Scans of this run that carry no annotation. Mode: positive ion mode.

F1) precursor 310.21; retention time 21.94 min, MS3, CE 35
292.2126 100
282.0724 12
264.1613 15
178.1750 4
166.1015 14
132.0717 3

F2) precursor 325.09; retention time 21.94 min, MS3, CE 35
316.2672 24
307.1579 85
297.1697 7
289.1001 100
287.1296 5
280.3315 5
279.1261 5
277.1864 95
271.0252 23
264.9316 9
253.2128 17
241.0237 14
235.3705 6
221.0123 10
216.8809 8
207.2615 5
205.1407 5
126.9428 4

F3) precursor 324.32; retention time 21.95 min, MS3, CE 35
306.1454 70
279.1495 65
276.2395 100
268.9751 40
208.2861 29

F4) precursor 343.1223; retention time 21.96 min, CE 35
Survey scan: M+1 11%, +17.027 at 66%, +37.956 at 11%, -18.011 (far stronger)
325.9677 35
325.0363 100
306.9692 29
289.9144 12
288.9425 42
282.9503 4
276.9929 7
271.1042 12
259.0817 13
253.1297 13
240.9599 6
235.1277 5
228.9321 6
198.9633 9
139.0301 4
127.0634 3

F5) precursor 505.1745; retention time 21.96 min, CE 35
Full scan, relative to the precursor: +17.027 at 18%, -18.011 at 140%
496.3161 13
493.3970 10
487.3430 78
486.3791 100
474.5466 5
469.1905 20
431.9576 7
388.2569 10
384.3763 5
343.1736 18
327.1357 11
324.9756 19
307.3834 12
277.2131 5
201.1306 7
196.1905 18
179.1725 8
178.0101 9

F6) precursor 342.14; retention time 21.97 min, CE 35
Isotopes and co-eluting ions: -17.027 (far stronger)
325.1622 81
324.3596 100
307.0747 4
306.2701 3
288.9901 57
288.3401 12
276.1021 11
271.0505 6
180.0085 3
163.0091 9

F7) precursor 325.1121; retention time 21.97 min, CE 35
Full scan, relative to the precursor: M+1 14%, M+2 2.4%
309.1372 27
308.3533 8
290.8232 100
289.0835 6
288.3605 3
273.0119 22
271.0521 7
270.2190 4
258.8624 5
255.0782 4
250.8550 4
164.9051 6
162.8835 7

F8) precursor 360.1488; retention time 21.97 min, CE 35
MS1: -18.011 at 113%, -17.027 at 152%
343.0794 9
342.0623 29
332.3120 7
324.9149 100
324.2008 10
306.8362 4
288.9503 5
270.2663 5
162.9521 7

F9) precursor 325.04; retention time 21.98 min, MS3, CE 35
307.2616 100
297.2584 14
289.0978 99
277.1635 82
271.1061 28
259.0037 11
257.6684 8
255.0780 3
253.1359 13
251.0635 15
229.0017 5
216.9306 7
214.0386 9
192.9030 6
186.2794 9
175.0834 7
162.9742 9
126.8790 4

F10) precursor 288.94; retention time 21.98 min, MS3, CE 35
216.3467 100

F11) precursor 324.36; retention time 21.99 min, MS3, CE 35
306.1587 88
276.1499 100
208.1795 7
207.1235 8

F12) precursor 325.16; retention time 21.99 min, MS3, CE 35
307.1495 5
288.7364 100
286.9461 7
270.7769 33
258.8318 16
228.7194 6
216.9716 4
162.8912 19
144.9880 4
126.8833 11

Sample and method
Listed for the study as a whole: food metagenome, blank sample
Mass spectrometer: LTQ-FT (Thermo Fisher Scientific)
This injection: food: Honey; organism: food metagenome
Study: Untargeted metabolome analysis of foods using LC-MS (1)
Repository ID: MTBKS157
